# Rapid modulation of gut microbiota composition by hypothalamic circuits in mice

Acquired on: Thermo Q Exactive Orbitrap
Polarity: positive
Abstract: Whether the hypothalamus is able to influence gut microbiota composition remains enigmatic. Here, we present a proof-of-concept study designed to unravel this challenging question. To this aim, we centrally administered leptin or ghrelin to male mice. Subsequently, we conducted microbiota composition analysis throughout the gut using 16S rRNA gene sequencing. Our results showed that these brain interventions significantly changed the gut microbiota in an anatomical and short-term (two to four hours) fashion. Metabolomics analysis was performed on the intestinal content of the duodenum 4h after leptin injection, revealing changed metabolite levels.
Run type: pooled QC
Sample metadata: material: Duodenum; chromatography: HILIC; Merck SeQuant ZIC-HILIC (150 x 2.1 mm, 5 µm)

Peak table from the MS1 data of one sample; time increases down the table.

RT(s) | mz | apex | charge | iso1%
1577 | 74.0601 | 6.3e5 | - | -
1577 | 124.1001 | 6.0e5 | - | -
1577 | 86.0963 | 3.6e5 | - | -
1577 | 91.0583 | 3.4e5 | - | -
1577 | 167.0895 | 3.2e5 | - | -
1577 | 61.0287 | 2.8e5 | - | -
1577 | 176.1134 | 2.7e5 | - | -
1577 | 146.0811 | 2.5e5 | - | -
1577 | 94.0620 | 2.1e5 | - | -
1577 | 134.0811 | 1.8e5 | - | -
1577 | 161.0920 | 1.5e5 | - | -
1577 | 162.0759 | 1.4e5 | - | -
1577 | 114.0624 | 1.4e5 | - | -
1577 | 189.1233 | 1.4e5 | - | -
1577 | 203.1389 | 1.2e5 | - | -
1577 | 111.0441 | 9.7e4 | - | -
1577 | 105.0739 | 9.3e4 | - | -
1577 | 229.1544 | 6.1e4 | - | -
1577 | 138.1157 | 5.9e4 | - | -
1577 | 217.1546 | 5.2e4 | - | -
1577 | 199.9171 | 4.4e4 | - | -
1577 | 134.9664 | 4.0e4 | - | -
1577 | 133.0970 | 3.0e4 | - | -
1577 | 352.2956 | 2.9e4 | - | -
1577 | 138.0428 | 2.8e4 | - | -
1577 | 188.1645 | 2.8e4 | - | -
1577 | 154.0862 | 2.8e4 | - | -
1577 | 183.1128 | 2.6e4 | - | -
1577 | 208.1331 | 2.5e4 | - | -
1577 | 190.1072 | 2.5e4 | - | -
1577 | 168.1131 | 2.4e4 | - | -
1580 | 132.0768 | 1.1e6 | - | -
1580 | 162.1124 | 1.9e5 | - | -
1580 | 83.0806 | 1.5e5 | - | -
1580 | 164.0918 | 2.8e4 | - | -
1580 | 198.9784 | 2.1e4 | - | -
1580 | 91.0883 | 1.9e4 | - | -
1583 | 61.0399 | 2.9e5 | - | -
1583 | 82.0526 | 6.0e4 | - | -
1583 | 81.0645 | 4.3e4 | - | -
